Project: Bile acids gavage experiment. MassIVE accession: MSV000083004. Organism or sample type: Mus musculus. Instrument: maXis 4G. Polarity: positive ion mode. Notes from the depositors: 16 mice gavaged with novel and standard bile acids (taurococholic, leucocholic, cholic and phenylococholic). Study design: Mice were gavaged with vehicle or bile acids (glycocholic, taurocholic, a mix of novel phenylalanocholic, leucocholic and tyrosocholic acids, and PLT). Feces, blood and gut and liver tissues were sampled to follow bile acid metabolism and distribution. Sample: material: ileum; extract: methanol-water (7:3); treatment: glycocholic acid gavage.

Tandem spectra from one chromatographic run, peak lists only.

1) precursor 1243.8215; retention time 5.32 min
{"ms2": [[424.3088, 23], [429.2601, 100], [430.2707, 29], [431.2798, 40], [449.2833, 13], [835.5321, 30], [836.5342, 22], [837.5474, 47], [838.5408, 16], [839.5746, 27]]}

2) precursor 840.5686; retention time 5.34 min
{"ms2": [[355.2602, 3], [373.2726, 12], [374.2755, 10], [375.2757, 6], [429.2581, 6], [431.2742, 100], [432.2775, 26], [433.2796, 4], [449.2847, 15], [450.2881, 3]]}

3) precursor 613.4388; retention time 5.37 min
{"ms2": [[245.1505, 7], [337.2541, 3], [355.2614, 100], [356.2633, 31], [357.2689, 4], [373.2190, 4], [373.2699, 82], [374.2754, 28], [375.2794, 6], [391.2865, 5]]}

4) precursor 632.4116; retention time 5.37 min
{"ms2": [[295.2451, 3], [355.2597, 100], [356.2658, 12], [357.2643, 8], [373.2720, 45], [374.2746, 11], [431.2897, 5], [447.2355, 5], [465.2555, 5], [466.2515, 4]]}

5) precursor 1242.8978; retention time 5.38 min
{"ms2": [[373.2706, 9], [426.3182, 64], [427.3213, 17], [817.5803, 100], [818.5833, 62], [819.5858, 17], [834.6066, 68], [835.6091, 39], [836.6127, 11], [839.5617, 6]]}

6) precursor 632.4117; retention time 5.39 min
{"ms2": [[355.2620, 100], [356.2664, 37], [373.2696, 49], [374.2753, 13], [375.2699, 6], [431.2800, 10], [447.2525, 6], [448.2380, 8], [465.2510, 15], [483.2607, 6]]}

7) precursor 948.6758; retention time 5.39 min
{"ms2": [[132.1014, 62], [134.0814, 8], [486.2963, 8], [504.3011, 11], [523.3333, 6], [540.3347, 19], [540.3848, 100], [541.3369, 8], [541.3884, 36], [542.3938, 9]]}

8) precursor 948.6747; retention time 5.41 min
{"ms2": [[132.1015, 62], [133.1043, 9], [486.2997, 25], [504.3085, 16], [522.3176, 12], [540.3333, 23], [540.3817, 100], [541.3884, 43], [542.2802, 5], [542.3906, 13]]}

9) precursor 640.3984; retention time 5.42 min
{"ms2": [[213.0856, 3], [245.1521, 5], [319.2398, 4], [355.2589, 100], [356.2638, 19], [373.2704, 52], [374.2708, 16], [426.1902, 5], [431.1927, 4], [431.2870, 4]]}

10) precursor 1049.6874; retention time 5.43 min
{"ms2": [[373.2724, 75], [374.2823, 21], [799.5588, 16], [817.5828, 100], [818.5777, 46], [870.4822, 29], [871.5045, 18], [873.4975, 40], [874.4933, 19], [875.5078, 16]]}

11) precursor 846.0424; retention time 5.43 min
{"ms2": [[355.2570, 54], [356.2633, 18], [373.2703, 100], [374.2749, 30], [431.2706, 15], [432.2762, 23], [433.2805, 23], [817.5840, 16], [818.5793, 15], [842.5907, 14]]}

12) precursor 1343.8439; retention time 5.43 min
{"ms2": [[373.2758, 4], [431.2734, 5], [525.2861, 4], [526.3726, 14], [817.5912, 6], [839.4792, 8], [839.5621, 100], [840.5714, 38], [841.5689, 11], [842.5571, 5]]}

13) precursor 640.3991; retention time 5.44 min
{"ms2": [[147.1184, 5], [257.2384, 5], [355.2617, 100], [356.2613, 38], [357.2556, 7], [373.1902, 5], [373.2731, 44], [374.2720, 14], [413.3049, 5], [449.2051, 5]]}

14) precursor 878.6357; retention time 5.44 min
{"ms2": [[204.0997, 7], [355.2566, 30], [373.2710, 12], [374.2650, 14], [413.3033, 33], [431.3163, 41], [432.3183, 17], [470.3438, 100], [471.3472, 34], [475.1699, 7]]}

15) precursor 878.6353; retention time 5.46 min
{"ms2": [[355.2609, 25], [373.2743, 35], [374.2735, 13], [399.3246, 12], [413.3058, 17], [414.3024, 12], [431.3091, 29], [432.3170, 12], [470.3480, 100], [471.3506, 27]]}

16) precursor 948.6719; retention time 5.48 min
{"ms2": [[132.1020, 100], [166.0849, 16], [355.2700, 21], [504.3135, 16], [520.3400, 16], [538.3592, 16], [540.3846, 68], [541.3959, 58], [542.3058, 15], [542.3922, 17]]}

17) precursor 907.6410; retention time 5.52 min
{"ms2": [[428.2974, 17], [446.3018, 16], [464.3181, 14], [482.3273, 100], [483.3341, 32], [484.3269, 9], [499.3383, 18], [500.3456, 9], [502.2963, 7], [504.3156, 17]]}

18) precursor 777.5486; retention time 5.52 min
{"ms2": [[247.1987, 7], [355.2616, 12], [356.2619, 8], [365.2267, 9], [367.2385, 50], [368.2421, 14], [369.2575, 100], [370.2589, 13], [371.2574, 7], [431.2737, 15]]}

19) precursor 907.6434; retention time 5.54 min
{"ms2": [[428.2916, 15], [446.3030, 13], [464.3149, 14], [465.3179, 6], [480.3036, 8], [482.3275, 100], [483.3306, 39], [484.3203, 8], [499.3329, 19], [504.3092, 14]]}

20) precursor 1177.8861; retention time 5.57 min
{"ms2": [[357.2765, 100], [358.2796, 27], [359.2854, 3], [375.2858, 19], [376.2870, 5], [785.5840, 5], [786.5931, 3]]}

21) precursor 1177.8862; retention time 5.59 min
{"ms2": [[357.2771, 100], [358.2795, 27], [359.2859, 4], [375.2892, 17], [376.2896, 5], [785.5969, 5], [786.6018, 4]]}

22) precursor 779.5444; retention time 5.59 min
{"ms2": [[175.1460, 6], [184.0726, 6], [355.2588, 14], [357.2790, 34], [369.2408, 40], [370.2462, 13], [373.2679, 7], [387.2509, 100], [388.2559, 26], [389.2632, 8]]}

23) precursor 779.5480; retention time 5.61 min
{"ms2": [[120.0825, 11], [197.0917, 8], [213.1211, 9], [351.2267, 12], [355.2613, 20], [357.2787, 37], [369.2395, 66], [387.2535, 100], [388.2510, 30], [389.2770, 12]]}

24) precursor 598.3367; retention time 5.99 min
{"ms2": [[161.1340, 9], [162.0555, 75], [163.0563, 12], [184.0708, 10], [190.0502, 50], [191.0505, 7], [208.0602, 100], [209.0677, 12], [355.2600, 38], [356.2613, 12]]}

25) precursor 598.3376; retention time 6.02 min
{"ms2": [[146.0606, 30], [162.0541, 93], [163.0606, 11], [190.0482, 63], [191.0496, 9], [208.0610, 100], [209.0622, 18], [355.2659, 52], [356.2686, 12], [423.2477, 10]]}

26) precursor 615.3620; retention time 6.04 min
{"ms2": [[146.0643, 6], [162.0534, 47], [163.0603, 8], [190.0484, 47], [208.0601, 100], [209.0621, 13], [355.2590, 34], [356.2642, 11], [437.1891, 6], [557.1575, 6]]}

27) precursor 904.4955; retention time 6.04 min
{"ms2": [[86.0974, 10], [104.1115, 11], [208.0628, 9], [230.1185, 7], [437.1886, 29], [438.1836, 12], [486.3269, 8], [490.2867, 100], [491.2859, 15], [492.3056, 10]]}

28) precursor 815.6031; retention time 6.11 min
{"ms2": [[337.2509, 9], [357.2777, 12], [358.2827, 3], [369.2771, 100], [370.2807, 23], [371.2878, 6], [387.2871, 79], [388.2891, 17], [393.2589, 4], [405.2979, 9]]}

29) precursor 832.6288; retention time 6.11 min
{"ms2": [[369.2762, 78], [370.2824, 17], [387.2879, 100], [388.2895, 29], [405.2993, 15], [423.3073, 10], [437.1919, 9], [440.3365, 38], [441.3433, 11], [445.2915, 9]]}

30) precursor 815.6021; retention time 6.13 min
{"ms2": [[184.0731, 3], [337.2490, 9], [338.2549, 5], [357.2715, 8], [369.2757, 100], [370.2795, 19], [387.2860, 85], [388.2897, 23], [389.2897, 6], [405.2986, 8]]}

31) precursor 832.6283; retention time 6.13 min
{"ms2": [[369.2772, 66], [370.2816, 19], [387.2865, 100], [388.2909, 29], [405.2966, 16], [406.3043, 7], [437.1978, 8], [440.3341, 34], [441.3351, 9], [445.2918, 11]]}

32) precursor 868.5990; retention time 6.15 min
{"ms2": [[370.2767, 2], [387.2866, 2], [431.2155, 4], [443.2743, 3], [445.2895, 100], [446.2936, 33], [447.2933, 4], [463.2950, 8], [474.2579, 10], [475.2611, 4]]}

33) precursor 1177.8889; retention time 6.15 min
{"ms2": [[357.2253, 5], [357.2767, 100], [358.2797, 30], [374.2792, 4], [375.2838, 44], [376.2916, 11], [393.2937, 8], [767.5912, 6], [785.5887, 13], [786.5920, 5]]}

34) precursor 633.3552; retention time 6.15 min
{"ms2": [[119.0844, 10], [122.0317, 11], [130.0866, 12], [144.1006, 10], [145.1007, 11], [175.1470, 13], [211.1455, 10], [357.2782, 10], [358.2903, 9], [633.3573, 100]]}

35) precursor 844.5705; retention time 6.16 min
{"ms2": [[216.0618, 15], [311.2587, 89], [312.2618, 20], [369.2795, 26], [387.2897, 12], [391.2214, 27], [434.2634, 56], [452.2783, 100], [453.2760, 37], [516.2994, 20]]}

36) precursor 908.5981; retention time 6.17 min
{"ms2": [[104.1073, 11], [457.2313, 12], [458.2304, 3], [516.3041, 100], [517.3074, 27], [518.3184, 12]]}

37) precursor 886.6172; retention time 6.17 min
{"ms2": [[104.1078, 4], [184.0721, 12], [476.3081, 3], [494.3209, 100], [495.3247, 30], [496.3292, 4]]}

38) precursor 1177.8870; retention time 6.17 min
{"ms2": [[357.2771, 100], [358.2816, 28], [375.2873, 48], [376.2900, 15], [393.2981, 6], [767.5794, 9], [768.5849, 4], [785.5913, 76], [786.5944, 38], [787.6013, 11]]}

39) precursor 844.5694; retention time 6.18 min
{"ms2": [[280.2610, 9], [311.2558, 86], [357.2809, 10], [387.2929, 9], [391.2253, 14], [434.2476, 11], [452.2764, 100], [453.2757, 27], [454.3637, 8], [516.3047, 8]]}

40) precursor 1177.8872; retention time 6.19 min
{"ms2": [[339.2666, 4], [357.2767, 100], [358.2822, 26], [375.2872, 49], [376.2903, 13], [393.2986, 6], [767.5837, 7], [785.5925, 55], [786.5962, 31], [787.5963, 8]]}

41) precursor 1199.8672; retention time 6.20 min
{"ms2": [[415.2791, 100], [416.2835, 27], [417.2918, 4], [433.2928, 17], [434.2870, 6], [435.2937, 3], [494.3203, 2], [807.5731, 72], [808.5758, 32], [809.5857, 11]]}

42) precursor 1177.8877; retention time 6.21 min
{"ms2": [[339.2656, 4], [357.2761, 100], [358.2794, 24], [375.2867, 54], [376.2921, 14], [393.3009, 8], [767.5880, 7], [785.5906, 67], [786.5961, 37], [787.6045, 11]]}

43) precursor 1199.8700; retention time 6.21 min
{"ms2": [[411.3289, 2], [415.2804, 100], [416.2846, 24], [417.2815, 4], [433.2907, 17], [434.2963, 5], [807.5742, 77], [808.5788, 39], [809.5725, 8], [810.5958, 2]]}

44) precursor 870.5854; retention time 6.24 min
{"ms2": [[337.2724, 100], [338.2775, 18], [357.2804, 4], [474.2453, 3], [478.2901, 22], [479.2948, 7], [482.3281, 3]]}

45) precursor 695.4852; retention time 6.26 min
{"ms2": [[263.1989, 9], [263.2330, 9], [285.1819, 12], [299.1371, 7], [303.1911, 100], [304.1938, 14], [337.2826, 8], [413.2590, 13], [414.2551, 7], [414.2735, 9]]}

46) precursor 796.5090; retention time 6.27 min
{"ms2": [[104.1077, 26], [251.0929, 9], [394.2662, 8], [400.2761, 8], [409.2152, 7], [457.2345, 54], [483.2429, 9], [516.3024, 100], [517.3074, 13], [518.3112, 14]]}

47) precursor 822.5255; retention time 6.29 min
{"ms2": [[146.9814, 16], [184.0723, 2], [337.2682, 6], [359.2516, 3], [483.2457, 46], [484.2497, 8], [542.3195, 100], [543.3228, 25], [544.3286, 6]]}

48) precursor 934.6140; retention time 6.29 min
{"ms2": [[184.0668, 8], [482.3183, 8], [483.2461, 21], [504.3030, 5], [516.3078, 4], [522.2469, 3], [542.2515, 6], [542.3196, 100], [543.3247, 26], [544.3378, 10]]}

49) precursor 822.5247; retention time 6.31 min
{"ms2": [[104.1073, 3], [146.9814, 13], [184.0728, 3], [337.2734, 4], [483.2442, 37], [484.2436, 10], [542.3187, 100], [543.3187, 28], [544.2974, 4], [544.3317, 4]]}

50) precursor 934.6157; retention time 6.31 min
{"ms2": [[104.1111, 6], [184.0715, 43], [483.2540, 21], [504.3120, 8], [516.3025, 6], [542.3190, 100], [543.3271, 22], [544.3357, 21], [545.3374, 10], [566.3137, 8]]}

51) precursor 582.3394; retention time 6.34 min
{"ms2": [[104.1092, 24], [121.1044, 8], [146.0591, 63], [147.0663, 10], [174.0540, 51], [184.0743, 45], [192.0640, 100], [193.0751, 15], [355.2670, 41], [356.2607, 9]]}

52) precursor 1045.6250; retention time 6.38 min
{"ms2": [[104.1072, 12], [184.0737, 10], [520.3382, 100], [521.3425, 54], [522.3439, 16], [542.3217, 19], [543.3229, 5], [544.3384, 6], [568.3371, 19], [1041.6832, 11]]}

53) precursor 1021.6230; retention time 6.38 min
{"ms2": [[104.1075, 6], [184.0738, 6], [483.2509, 4], [520.3368, 100], [521.3412, 26], [522.3420, 6], [542.3192, 53], [543.3239, 15], [544.3373, 26], [545.3442, 8]]}

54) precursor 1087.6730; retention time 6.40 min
{"ms2": [[104.1078, 16], [520.3374, 100], [521.3400, 35], [542.3203, 29], [543.3203, 12], [544.3328, 13], [566.3198, 20], [568.3381, 74], [569.3417, 19], [1087.6741, 43]]}

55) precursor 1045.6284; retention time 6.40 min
{"ms2": [[104.1075, 13], [184.0747, 15], [520.3379, 100], [521.3394, 59], [522.3433, 27], [542.3148, 27], [543.3252, 7], [544.3369, 7], [568.3383, 17], [1041.6777, 11]]}

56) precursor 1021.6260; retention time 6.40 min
{"ms2": [[104.1066, 10], [184.0692, 13], [520.3391, 100], [521.3404, 22], [542.3221, 69], [543.3235, 26], [544.3336, 26], [545.3389, 10], [568.3339, 18], [569.3459, 7]]}

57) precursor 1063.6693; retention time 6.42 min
{"ms2": [[104.1075, 25], [184.0744, 10], [520.3385, 65], [521.3405, 25], [542.3196, 100], [543.3225, 25], [544.3371, 54], [545.3372, 12], [1061.6586, 16], [1063.6759, 25]]}

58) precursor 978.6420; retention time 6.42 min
{"ms2": [[104.1092, 11], [184.0767, 6], [483.2442, 7], [484.2493, 4], [520.3342, 15], [521.3420, 17], [522.3400, 5], [542.3192, 100], [543.3221, 29], [544.3381, 16]]}

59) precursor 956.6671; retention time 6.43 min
{"ms2": [[104.1075, 17], [478.2916, 8], [483.2404, 8], [500.2814, 7], [520.3378, 100], [521.3382, 41], [542.3251, 38], [543.3277, 6], [566.3121, 10], [590.3166, 7]]}

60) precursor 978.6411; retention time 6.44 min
{"ms2": [[104.1072, 17], [184.0701, 6], [313.2723, 5], [483.2483, 6], [520.3403, 14], [521.3442, 13], [542.3209, 100], [543.3243, 30], [544.3336, 8], [545.3375, 5]]}

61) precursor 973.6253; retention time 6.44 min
{"ms2": [[104.1079, 23], [184.0726, 17], [313.2709, 9], [337.2700, 6], [520.3383, 100], [521.3398, 25], [542.3203, 52], [543.3227, 10], [544.3373, 9], [590.3141, 6]]}

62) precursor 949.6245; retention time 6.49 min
{"ms2": [[104.1073, 6], [184.0723, 87], [214.1178, 5], [459.2482, 16], [496.3353, 100], [497.3402, 25], [518.3182, 87], [519.3187, 16], [520.3320, 8], [542.3215, 8]]}

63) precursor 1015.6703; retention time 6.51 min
{"ms2": [[184.0735, 31], [459.2521, 14], [496.3355, 49], [497.3402, 8], [518.3203, 100], [519.3236, 24], [520.3349, 32], [521.3466, 7], [1013.6602, 12], [1015.6807, 13]]}

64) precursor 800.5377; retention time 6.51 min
{"ms2": [[146.9827, 12], [184.0716, 12], [313.2741, 11], [454.2892, 4], [459.1778, 4], [459.2468, 41], [460.2464, 9], [483.2488, 4], [518.3199, 100], [519.3204, 32]]}

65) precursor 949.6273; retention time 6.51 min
{"ms2": [[184.0721, 88], [185.0751, 5], [454.2868, 2], [496.3364, 100], [497.3396, 28], [498.2515, 3], [498.3442, 5], [518.3175, 13], [519.3260, 3], [542.3145, 3]]}

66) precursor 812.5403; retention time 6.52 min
{"ms2": [[104.1065, 5], [146.9822, 8], [184.0727, 22], [313.2693, 13], [314.2715, 7], [459.2482, 27], [460.2509, 6], [518.3191, 100], [519.3214, 20], [520.3223, 10]]}

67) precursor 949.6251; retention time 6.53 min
{"ms2": [[184.0725, 82], [185.0746, 3], [454.2888, 3], [476.2715, 5], [478.3289, 3], [496.3365, 100], [497.3427, 22], [498.2550, 10], [518.3187, 9], [519.3273, 3]]}

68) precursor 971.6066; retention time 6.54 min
{"ms2": [[184.0740, 21], [454.2851, 15], [459.2502, 8], [476.2798, 8], [496.3399, 10], [498.2536, 7], [518.3210, 100], [519.3271, 21], [520.3375, 56], [521.3452, 21]]}

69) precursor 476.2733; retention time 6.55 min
{"ms2": [[120.9660, 9], [195.0012, 27], [306.2733, 6], [313.2709, 56], [314.2735, 5], [353.2614, 5], [415.2173, 13], [433.2299, 100], [434.2313, 20], [476.2727, 6]]}

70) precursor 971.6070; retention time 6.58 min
{"ms2": [[104.1073, 12], [184.0748, 4], [459.2475, 4], [496.3360, 82], [497.3403, 18], [518.3190, 100], [519.3190, 29], [520.3232, 7]]}

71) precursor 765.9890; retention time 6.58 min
{"ms2": [[104.1075, 24], [105.1118, 3], [459.2397, 10], [460.2456, 4], [496.3332, 6], [518.3189, 100], [519.3215, 23], [520.3237, 4]]}

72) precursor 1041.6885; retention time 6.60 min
{"ms2": [[104.1082, 14], [184.0721, 11], [496.3379, 100], [497.3396, 24], [498.3418, 6], [518.3182, 17], [546.3528, 76], [547.3554, 25], [548.3583, 5], [1041.6871, 33]]}

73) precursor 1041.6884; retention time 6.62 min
{"ms2": [[104.1082, 18], [184.0731, 17], [496.3393, 100], [497.3416, 31], [498.3431, 8], [518.3207, 21], [519.3273, 12], [546.3541, 98], [547.3553, 24], [1041.6881, 47]]}

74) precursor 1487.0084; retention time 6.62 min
{"ms2": [[207.2048, 9], [496.3371, 47], [497.3453, 7], [991.6778, 100], [992.6743, 51], [993.6743, 19], [1013.6552, 10], [1401.9320, 5], [1430.5696, 8], [1487.0249, 42]]}

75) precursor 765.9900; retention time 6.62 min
{"ms2": [[104.1078, 15], [459.2478, 9], [496.3366, 8], [497.3399, 2], [518.2442, 2], [518.3198, 100], [519.3271, 26], [520.3267, 4]]}

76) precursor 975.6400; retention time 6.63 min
{"ms2": [[104.1101, 5], [184.0735, 9], [459.2403, 2], [478.3291, 3], [496.3377, 100], [497.3419, 25], [498.3384, 3], [518.3199, 18], [519.3213, 3], [522.3499, 3]]}

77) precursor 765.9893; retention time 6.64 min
{"ms2": [[104.1081, 23], [184.0751, 6], [459.2487, 13], [496.3348, 12], [497.3316, 5], [518.3195, 100], [519.3217, 36], [520.3334, 8], [522.3530, 4], [523.3553, 3]]}

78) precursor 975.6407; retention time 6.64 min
{"ms2": [[104.1072, 6], [184.0730, 10], [459.2481, 3], [488.2511, 2], [496.3364, 100], [497.3414, 28], [498.3419, 5], [518.3212, 23], [519.3247, 8], [522.3540, 7]]}

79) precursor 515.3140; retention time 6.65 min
{"ms2": [[86.0978, 3], [104.1077, 32], [146.9820, 6], [313.2714, 5], [459.2456, 100], [460.2506, 6]]}

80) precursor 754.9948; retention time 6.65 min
{"ms2": [[104.1078, 22], [184.0755, 22], [424.3514, 5], [459.2432, 22], [496.3414, 64], [497.3474, 27], [498.3403, 8], [518.3193, 100], [519.3220, 25], [544.3322, 6]]}

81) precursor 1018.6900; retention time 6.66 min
{"ms2": [[104.1085, 15], [184.0721, 55], [496.3376, 100], [497.3427, 23], [518.3179, 67], [519.3218, 27], [522.3519, 77], [523.3585, 18], [544.3367, 11], [1018.6884, 23]]}

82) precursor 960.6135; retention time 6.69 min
{"ms2": [[339.2879, 30], [340.2907, 7], [419.2542, 4], [462.2946, 18], [463.2993, 5], [480.3062, 100], [481.3093, 27], [482.3083, 5]]}

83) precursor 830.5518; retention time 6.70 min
{"ms2": [[86.0962, 3], [104.1077, 18], [459.2449, 23], [460.2523, 6], [502.2900, 6], [503.2935, 2], [518.3190, 100], [519.3246, 23], [520.3158, 4]]}

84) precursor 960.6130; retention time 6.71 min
{"ms2": [[184.0734, 5], [339.2880, 28], [340.2915, 8], [462.2959, 17], [463.2984, 5], [480.3068, 100], [481.3083, 30], [482.3114, 5], [522.3539, 34], [523.3571, 9]]}

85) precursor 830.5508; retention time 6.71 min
{"ms2": [[104.1091, 20], [184.0758, 8], [459.2425, 34], [460.2466, 7], [502.2933, 12], [518.2750, 8], [518.3194, 100], [519.3234, 34], [520.3286, 8], [544.3376, 7]]}

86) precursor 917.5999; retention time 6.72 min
{"ms2": [[104.1079, 8], [339.2885, 51], [340.2891, 13], [438.2963, 49], [439.2992, 9], [462.2964, 28], [463.3007, 7], [480.3057, 100], [481.3121, 26], [544.3354, 14]]}

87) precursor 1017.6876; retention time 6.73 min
{"ms2": [[104.1076, 16], [184.0721, 15], [496.3373, 92], [497.3420, 26], [522.3541, 100], [523.3572, 30], [524.3595, 7], [544.3369, 17], [545.3361, 9], [1017.6857, 30]]}

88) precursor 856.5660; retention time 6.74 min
{"ms2": [[104.1069, 19], [485.2657, 18], [486.2640, 7], [522.3559, 3], [544.3369, 100], [545.3406, 31], [546.3429, 4]]}

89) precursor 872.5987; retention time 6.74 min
{"ms2": [[104.1072, 13], [105.1129, 3], [120.0828, 3], [438.3006, 4], [439.3033, 3], [485.2618, 18], [486.2716, 4], [544.2607, 4], [544.3340, 100], [545.3395, 37]]}

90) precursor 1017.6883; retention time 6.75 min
{"ms2": [[104.1068, 20], [184.0736, 11], [337.2730, 18], [496.3380, 75], [497.3401, 17], [522.3516, 100], [523.3570, 20], [544.3315, 27], [545.3395, 10], [1017.6927, 31]]}

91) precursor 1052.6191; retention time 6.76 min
{"ms2": [[104.1083, 10], [184.0749, 3], [485.2624, 6], [518.3175, 2], [522.3044, 2], [522.3513, 19], [523.3561, 4], [544.3349, 100], [545.3376, 29], [546.3423, 5]]}

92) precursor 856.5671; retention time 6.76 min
{"ms2": [[104.1071, 20], [145.0437, 2], [178.0596, 2], [335.1498, 3], [485.2616, 23], [486.2661, 5], [522.3530, 3], [544.3329, 100], [545.3369, 34], [546.3558, 3]]}

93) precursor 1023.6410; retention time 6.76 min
{"ms2": [[104.1068, 11], [485.2673, 4], [486.2704, 6], [496.3447, 4], [518.3177, 12], [522.3514, 21], [523.3570, 6], [544.3320, 100], [545.3386, 32], [546.3441, 9]]}

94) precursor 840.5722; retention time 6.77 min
{"ms2": [[104.1077, 16], [485.2610, 27], [486.2651, 8], [544.3343, 100], [545.3384, 28], [546.3443, 7]]}

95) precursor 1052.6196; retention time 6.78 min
{"ms2": [[104.1062, 10], [485.2602, 6], [522.3527, 20], [523.3619, 8], [544.3325, 100], [545.3386, 24], [546.3389, 3]]}

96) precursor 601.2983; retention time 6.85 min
{"ms2": [[95.0865, 9], [185.1344, 7], [191.1818, 6], [199.0196, 23], [217.0313, 11], [339.2995, 8], [425.2642, 100], [425.3355, 5], [426.2641, 18], [601.3002, 8]]}

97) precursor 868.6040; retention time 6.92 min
{"ms2": [[104.1075, 22], [511.2773, 26], [512.2870, 5], [544.3226, 3], [570.3503, 100], [571.3561, 28], [572.3581, 6]]}

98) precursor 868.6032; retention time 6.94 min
{"ms2": [[104.1084, 30], [511.2773, 24], [512.2836, 11], [513.2972, 2], [570.3490, 100], [571.3013, 3], [571.3546, 32], [572.3585, 6]]}

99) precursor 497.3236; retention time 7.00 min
{"ms2": [[86.0953, 9], [95.0873, 6], [104.1080, 30], [105.1119, 4], [124.9994, 16], [135.0026, 8], [135.1162, 5], [184.0721, 100], [313.2729, 9], [497.3230, 71]]}

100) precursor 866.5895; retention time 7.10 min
{"ms2": [[81.0728, 4], [146.9822, 5], [313.2682, 3], [487.2791, 35], [488.2783, 10], [546.2678, 5], [546.3495, 100], [547.3062, 3], [547.3594, 24], [548.3553, 7]]}
